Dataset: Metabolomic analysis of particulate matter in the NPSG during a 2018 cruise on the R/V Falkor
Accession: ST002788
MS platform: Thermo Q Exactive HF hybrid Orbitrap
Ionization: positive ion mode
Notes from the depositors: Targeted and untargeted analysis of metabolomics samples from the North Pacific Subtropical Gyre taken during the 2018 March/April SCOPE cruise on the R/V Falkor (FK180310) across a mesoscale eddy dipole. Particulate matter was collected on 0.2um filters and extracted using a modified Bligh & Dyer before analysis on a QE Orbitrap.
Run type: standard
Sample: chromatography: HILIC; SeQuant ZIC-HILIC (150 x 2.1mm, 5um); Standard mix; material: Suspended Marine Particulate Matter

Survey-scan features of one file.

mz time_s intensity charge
182.081 517 1.9e6 1
139.018 517 1.4e6 -
97.992 517 1.4e6 -
165.055 517 4.4e5 -
190.107 517 3.9e5 -
313.000 517 3.5e5 -
94.546 517 3.4e5 -
82.014 518 2.2e6 -
189.123 519 1.1e7 1
151.042 519 7.6e5 -
136.076 519 7.1e5 1
126.091 519 4.7e5 -
165.071 520 3.1e5 -
84.081 521 1.1e6 1
160.097 522 6.7e5 1
204.123 522 5.2e5 -
232.154 522 4.0e5 -
136.062 522 3.1e5 -
268.014 526 1.0e6 -
94.546 527 3.4e5 -
198.997 529 5.0e5 1
162.112 533 3.1e7 1
246.097 533 5.6e6 1
135.047 534 2.3e7 1
179.074 534 3.0e6 1
94.546 536 3.5e5 -
160.133 536 6.9e5 1
148.106 537 2.5e6 1
165.132 537 5.8e5 1
357.165 537 4.5e5 1
87.045 537 4.0e5 -
271.129 537 4.0e5 -
146.117 538 6.9e7 1
144.102 540 2.0e6 1
129.066 541 2.1e6 1
145.061 543 4.5e5 -
134.081 547 3.4e5 -
236.149 551 9.6e6 1
309.057 554 3.2e5 -
189.076 554 3.1e5 -
94.546 555 3.7e5 -
272.134 558 2.8e5 -
172.991 562 6.4e5 -
166.957 562 3.4e5 -
340.047 563 1.2e6 -
336.053 563 7.3e5 -
179.040 563 5.4e5 -
707.076 563 5.4e5 1
159.076 563 3.8e5 -
285.047 563 3.8e5 -
391.053 563 3.6e5 -
94.546 563 3.4e5 -
146.118 564 8.4e6 -
713.066 564 5.2e6 1
711.070 564 4.4e6 1
162.112 564 3.3e6 -
717.061 564 2.5e6 1
135.047 564 2.2e6 -
709.073 564 2.2e6 1
152.983 564 2.1e6 1
132.102 564 1.8e6 -
338.050 564 1.5e6 -
149.063 564 7.1e5 1
446.053 564 6.6e5 -
223.063 564 6.5e5 1
87.092 564 6.0e5 -
116.071 564 5.9e5 -
444.056 564 5.9e5 -
289.929 564 5.8e5 1
177.043 564 5.3e5 -
448.051 564 4.7e5 -
204.123 564 4.7e5 -
115.958 564 4.5e5 -
189.123 564 4.3e5 -
101.071 564 4.0e5 -
144.102 564 3.6e5 -
721.055 564 3.3e5 -
232.154 564 3.3e5 -
393.050 564 3.2e5 -
499.057 564 3.1e5 -
554.057 564 2.9e5 1
497.060 564 2.7e5 -
129.066 564 2.7e5 -
194.010 565 2.6e6 1
342.044 565 4.9e5 -
552.060 565 3.5e5 -
164.960 565 3.0e5 -
553.059 565 2.8e5 -
166.053 566 2.9e6 1
156.984 566 9.4e5 -
170.994 566 7.9e5 -
198.004 566 5.0e5 -
156.978 567 4.0e5 1
287.932 567 3.9e5 1
149.027 567 3.8e5 -
385.129 568 5.2e6 1
158.981 568 3.3e5 -
266.160 568 3.1e5 -
198.011 570 5.7e5 -
289.139 575 1.4e6 1
180.087 575 1.3e6 1
176.128 576 3.6e6 1
329.134 578 7.5e6 1
182.033 578 3.9e6 -
184.030 578 1.8e6 -
159.017 578 8.9e5 1
141.006 579 3.6e6 1
99.980 579 4.5e5 1
142.007 579 4.5e5 -
174.087 581 5.8e5 1
183.034 581 4.3e5 -
104.107 582 3.6e7 1
198.997 582 5.9e5 -
200.994 582 3.4e5 1
190.107 583 7.8e5 1
192.123 583 7.4e5 1
195.069 584 5.2e5 -
191.074 584 2.9e5 -
162.076 586 1.9e6 1
183.028 587 1.1e6 -
353.936 587 8.7e5 -
312.040 588 6.9e5 -
355.934 588 3.8e5 -
94.546 588 3.5e5 -
252.144 592 2.3e7 1
239.021 592 6.6e5 -
240.022 592 3.0e5 -
165.071 592 4.3e5 -
810.133 593 3.8e5 -
241.019 593 2.8e5 -
146.980 594 1.2e6 -
161.063 594 4.9e5 -
62.061 596 6.0e6 1
120.066 598 2.1e6 -
74.061 598 4.2e5 -
99.044 598 3.2e5 -
118.086 599 8.5e5 -
117.055 600 2.6e6 1
179.074 601 2.7e7 1
176.092 601 7.6e6 1
347.145 601 3.0e6 1
84.012 601 7.3e5 -
130.086 601 6.4e5 -
94.546 601 4.0e5 -
123.040 601 3.9e7 1
245.113 601 2.5e7 1
269.010 601 3.8e5 1
252.108 602 2.7e6 -
225.021 602 7.7e5 -
313.000 602 6.7e5 -
132.077 605 8.4e7 1
164.067 605 1.3e7 1
94.046 605 3.3e6 -
139.018 605 2.3e6 -
124.044 605 1.6e6 -
83.061 605 1.1e6 -
114.066 605 6.2e5 -
95.044 605 5.3e5 -
234.097 605 4.9e5 -
230.096 606 4.7e6 1
133.074 606 9.6e5 -
186.106 606 5.3e5 1
94.546 606 3.9e5 -
269.105 607 3.9e6 1
90.055 607 3.2e6 1
132.066 609 9.4e6 1
93.074 609 1.2e6 -
86.061 609 9.4e5 1
275.135 609 3.2e5 -
82.014 610 3.3e6 -
83.015 610 5.0e5 -
156.077 611 5.3e6 1
110.072 611 2.0e6 1
111.069 611 4.6e5 -
157.074 612 1.3e6 1
166.046 612 1.0e6 -
148.043 613 3.5e5 -
181.031 614 3.7e6 -
258.110 615 1.9e7 1
193.053 615 7.1e6 1
122.007 615 4.1e5 -
97.065 618 5.9e5 -
126.022 623 4.8e5 -
144.982 626 2.5e6 -
120.066 629 3.9e6 1
206.102 629 9.5e5 1
275.071 629 8.5e5 1
95.044 629 4.7e5 -
74.061 630 4.7e5 -
146.092 630 4.1e5 -
290.135 634 2.4e6 1
303.119 634 1.0e6 1
209.048 635 7.8e6 1
147.076 640 1.8e7 1
130.050 640 1.1e7 1
84.045 640 2.7e6 1
101.071 640 3.4e5 -
210.072 641 3.2e5 -
199.041 643 4.6e5 -
286.113 644 1.2e6 1
